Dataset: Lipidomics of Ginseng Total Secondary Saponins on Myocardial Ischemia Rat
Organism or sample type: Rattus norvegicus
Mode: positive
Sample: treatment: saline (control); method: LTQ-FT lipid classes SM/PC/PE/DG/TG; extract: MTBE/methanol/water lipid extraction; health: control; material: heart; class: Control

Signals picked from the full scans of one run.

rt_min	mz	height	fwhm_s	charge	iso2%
15.97	905.756	5.8e4	8	1	-
15.99	922.733	5.3e4	9	-	-
15.99	905.679	1.7e4	7	-	-
16.00	895.714	8.9e4	19	1	-
16.00	450.401	1.1e4	6	-	-
16.03	793.599	4.1e4	12	-	-
16.05	679.511	1.2e5	4	-	-
16.05	921.731	6.4e4	14	-	-
16.11	952.833	2.4e4	6	1	-
16.11	782.569	1.8e4	10	1	-
16.11	758.569	1.2e4	15	-	-
16.12	786.600	2.7e4	22	-	-
16.12	702.496	9.8e3	12	-	-
16.14	793.556	7.6e3	20	-	-
16.17	862.785	7.7e4	10	1	19
16.17	810.600	2.9e4	17	1	-
16.17	768.553	1.7e4	21	1	-
16.17	810.754	1.7e4	10	1	-
16.17	787.603	1.4e4	8	-	-
16.19	883.714	1.9e4	7	-	-
16.19	910.734	1.2e4	10	-	-
16.19	857.698	7.6e3	8	-	-
16.20	837.773	1.5e4	7	-	-
16.20	760.584	1.3e4	15	-	-
16.20	915.821	9.1e3	9	-	-
16.23	888.801	5.9e4	9	1	24
16.25	926.816	4.7e4	27	1	-
16.25	836.770	3.1e4	10	-	-
16.25	909.730	1.6e4	9	-	-
16.25	787.604	1.3e4	13	-	-
16.25	759.571	9.0e3	7	-	-
16.26	914.816	1.7e4	11	-	-
16.26	947.746	1.2e4	8	-	-
16.47	871.715	5.1e4	15	-	-
16.47	898.733	4.6e4	16	-	-
16.48	793.599	5.0e4	17	-	-
16.48	701.492	2.8e4	5	-	-
16.48	850.750	2.2e4	13	-	-
16.51	824.770	2.1e5	10	1	14
16.51	881.757	6.7e4	14	1	-
16.51	927.663	1.4e4	6	-	-
16.53	876.800	1.3e6	11	1	19
16.53	850.785	7.5e5	10	1	15
16.53	929.835	4.2e4	9	-	-
16.53	855.740	4.0e4	14	1	-
16.53	905.825	3.0e4	7	-	-
16.53	425.392	2.7e4	5	-	-
16.53	908.773	2.5e4	12	-	-
16.53	903.781	1.8e4	10	-	-
16.53	451.409	1.2e4	9	-	-
16.56	897.730	8.6e4	17	-	-
16.57	902.816	7.0e5	11	1	20
16.57	792.595	1.2e5	17	-	-
16.57	923.746	5.2e4	17	-	-
16.57	928.832	4.7e4	11	-	-
16.57	809.621	4.4e4	15	-	-
16.57	438.401	3.3e4	6	-	-
16.57	696.537	3.2e4	10	-	-
16.57	876.739	1.3e4	8	-	-
16.60	907.772	3.6e4	15	-	-
16.60	872.719	2.9e4	15	-	-
16.63	924.749	2.9e4	16	-	-
16.71	848.770	1.3e4	24	-	-
16.80	890.816	4.4e4	10	1	-
16.80	911.746	9.5e3	13	-	-
16.80	839.789	9.2e3	8	-	-
16.80	758.568	8.5e3	20	-	-
16.82	916.832	1.7e4	9	1	-
16.85	838.785	1.5e4	9	-	-
16.85	896.771	7.3e3	11	-	-
16.87	864.801	3.2e4	11	1	-
16.90	874.786	1.9e4	31	1	-
16.90	782.568	9.5e3	10	1	-
16.90	590.237	8.9e3	8	-	-
16.90	892.824	8.6e3	9	-	-
16.91	812.654	2.7e4	31	-	-
16.91	810.600	1.8e4	6	-	-
16.91	786.600	1.4e4	31	-	-
16.91	849.773	8.0e3	20	-	-
16.94	744.553	7.8e3	9	-	-
16.99	768.552	1.1e4	17	-	-
16.99	833.584	9.8e3	18	-	-
17.01	792.553	1.1e4	36	-	-
17.02	851.789	7.2e3	6	-	-
17.09	900.801	1.3e4	20	-	-
17.16	852.801	1.9e5	9	1	16
17.16	899.746	5.7e4	14	1	-
17.16	930.848	5.5e4	9	1	-
17.16	925.761	4.6e4	13	1	-
17.16	809.621	3.4e4	8	1	-
17.16	927.661	1.5e4	12	-	-
17.18	878.816	4.1e5	8	1	20
17.18	904.832	2.9e5	10	1	26
17.18	679.511	1.2e5	17	1	-
17.18	883.772	4.1e4	11	1	-
17.18	873.730	2.3e4	10	1	-
17.18	452.416	7.3e3	5	-	-
17.20	909.788	2.8e4	9	1	-
17.20	857.756	1.8e4	7	-	-
17.21	907.842	1.5e4	10	-	-
17.23	927.768	7.9e3	10	-	-
17.24	590.237	8.9e3	31	-	-
17.26	905.679	7.8e3	22	-	-
17.33	902.817	8.3e3	28	-	-
17.40	848.770	1.2e4	18	1	-
17.40	833.584	9.2e3	9	-	-
17.40	697.541	8.7e3	19	-	-
17.40	872.771	8.6e3	31	-	-
17.40	792.553	8.1e3	25	1	-
17.43	813.658	1.9e4	24	-	-
17.45	814.577	5.1e4	44	1	9
17.45	701.493	4.9e4	17	-	-
17.45	850.786	1.1e4	8	1	-
17.45	768.553	8.5e3	17	-	-
17.45	830.551	7.3e3	8	-	-
17.51	892.831	1.4e4	11	1	-
17.53	875.789	1.0e4	43	-	-
17.53	918.848	9.3e3	7	1	-
17.54	866.816	7.9e3	13	1	-
17.72	898.785	7.8e3	34	-	-
17.73	874.785	1.3e4	13	-	-
17.83	958.879	1.1e4	11	-	-
17.83	792.552	8.6e3	9	-	-
17.88	932.863	2.6e4	13	-	-
17.88	959.882	8.5e3	11	-	-
17.89	906.848	7.9e4	11	1	23
17.94	880.832	5.8e4	10	1	17
17.94	696.538	2.3e4	5	-	-
17.94	933.867	1.5e4	13	-	-
17.94	901.761	1.3e4	10	-	-
17.94	911.803	9.9e3	11	-	-
17.96	927.777	1.6e4	13	1	-
18.33	813.658	1.1e4	12	-	-
18.65	441.189	7.5e3	13	-	-
18.68	960.896	9.1e3	11	1	-
18.70	934.879	1.6e4	10	1	-
18.70	908.863	1.2e4	11	1	-
19.06	702.496	2.2e4	101	-	-
19.06	902.819	7.8e3	5	-	-
19.70	425.214	7.6e3	21	-	-
19.91	429.240	7.5e3	48	-	-
20.45	815.579	1.3e4	6	-	-
22.53	425.214	7.3e3	89	-	-
23.47	441.188	1.5e4	32	-	-
23.47	425.214	7.5e3	28	-	-
